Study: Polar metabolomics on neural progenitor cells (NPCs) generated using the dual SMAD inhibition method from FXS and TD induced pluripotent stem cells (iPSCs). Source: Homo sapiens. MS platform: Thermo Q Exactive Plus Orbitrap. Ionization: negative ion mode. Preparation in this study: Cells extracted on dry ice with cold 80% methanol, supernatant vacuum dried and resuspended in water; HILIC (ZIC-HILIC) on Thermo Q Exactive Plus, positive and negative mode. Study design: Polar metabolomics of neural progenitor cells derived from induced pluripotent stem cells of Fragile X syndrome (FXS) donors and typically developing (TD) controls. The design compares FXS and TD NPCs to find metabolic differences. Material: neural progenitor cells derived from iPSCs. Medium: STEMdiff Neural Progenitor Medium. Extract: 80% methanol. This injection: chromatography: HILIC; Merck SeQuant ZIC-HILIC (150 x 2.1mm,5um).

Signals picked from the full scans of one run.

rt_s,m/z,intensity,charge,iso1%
446,165.836,1.3e5,-,-
446,475.110,5.6e5,1,19
446,328.115,1.5e5,-,-
447,362.027,6.5e5,-,-
447,138.874,6.1e5,-,-
447,136.876,4.8e5,-,-
447,162.841,3.6e5,-,-
447,474.114,3.4e5,-,-
447,164.839,3.0e5,-,-
447,406.902,2.7e5,1,27
447,234.921,2.5e5,-,-
447,187.073,2.2e5,-,-
447,220.083,2.0e5,-,-
447,106.043,1.9e5,-,-
447,171.830,1.5e5,-,-
447,291.067,1.3e5,1,27
447,418.112,9.0e5,1,17
447,371.008,7.3e5,1,17
447,267.035,6.7e5,-,-
447,445.158,5.4e5,1,17
447,441.000,3.8e5,1,19
447,289.070,3.5e5,-,-
447,448.986,2.6e5,-,-
447,483.096,1.9e5,-,-
447,266.039,1.8e5,-,-
447,295.050,1.8e5,-,-
447,243.045,1.7e5,-,-
447,466.996,1.7e5,-,-
447,482.100,1.4e5,-,-
449,389.019,6.0e5,-,-
449,152.883,5.8e5,-,-
449,150.885,5.2e5,-,-
449,370.012,3.7e5,-,-
449,311.042,3.1e5,-,-
449,388.023,2.9e5,-,-
449,249.024,2.5e5,-,-
449,266.804,2.3e5,-,-
449,145.061,2.2e5,-,-
449,140.871,2.1e5,-,-
449,289.909,1.9e5,-,-
449,377.114,1.9e5,-,-
449,154.880,1.8e5,-,-
449,166.834,1.7e5,-,-
449,110.925,1.6e5,-,-
449,212.839,1.5e5,-,-
449,272.795,1.4e5,-,-
449,268.801,3.9e5,-,-
449,288.120,1.8e5,-,-
449,474.983,1.4e5,-,-
450,134.882,5.6e5,-,-
450,206.071,5.6e5,-,-
450,190.891,3.2e5,-,-
450,210.842,2.4e5,-,-
450,258.073,1.7e5,-,-
450,293.032,1.6e5,-,-
450,284.775,1.3e5,-,-
450,246.057,7.0e5,-,-
450,440.872,3.1e5,1,34
450,439.876,1.3e5,-,-
451,146.866,8.7e5,-,-
451,220.048,8.2e5,-,-
451,169.097,4.3e5,-,-
451,174.946,4.2e5,-,-
451,192.889,3.4e5,-,-
451,148.863,3.4e5,-,-
451,270.798,2.8e5,-,-
451,348.087,2.7e5,-,-
451,161.056,2.3e5,-,-
451,334.912,1.6e5,-,-
451,390.886,1.6e5,-,-
451,286.880,1.5e5,-,-
451,294.993,1.3e5,-,-
452,329.922,8.6e5,-,-
452,254.938,5.7e5,-,-
452,277.931,2.8e5,-,-
452,302.928,1.9e5,-,-
452,434.893,1.8e5,1,39
452,379.909,1.8e5,-,-
453,336.898,1.1e6,1,23
453,306.077,1.1e6,-,-
453,311.912,9.5e5,-,-
453,145.013,9.1e5,-,-
453,144.869,8.8e5,-,-
453,399.144,7.7e5,1,17
453,251.945,4.4e5,-,-
453,364.889,3.9e5,-,-
453,199.953,3.9e5,-,-
453,233.924,3.7e5,-,-
453,380.905,3.7e5,-,-
453,310.902,3.4e5,1,23
453,275.935,3.4e5,-,-
453,335.902,2.8e5,-,-
453,315.905,2.7e5,-,-
453,396.865,2.5e5,1,27
453,284.125,2.4e5,-,-
453,200.950,2.0e5,-,-
453,221.067,2.0e5,-,-
453,366.886,1.9e5,-,-
453,278.929,1.9e5,-,-
453,316.902,1.8e5,-,-
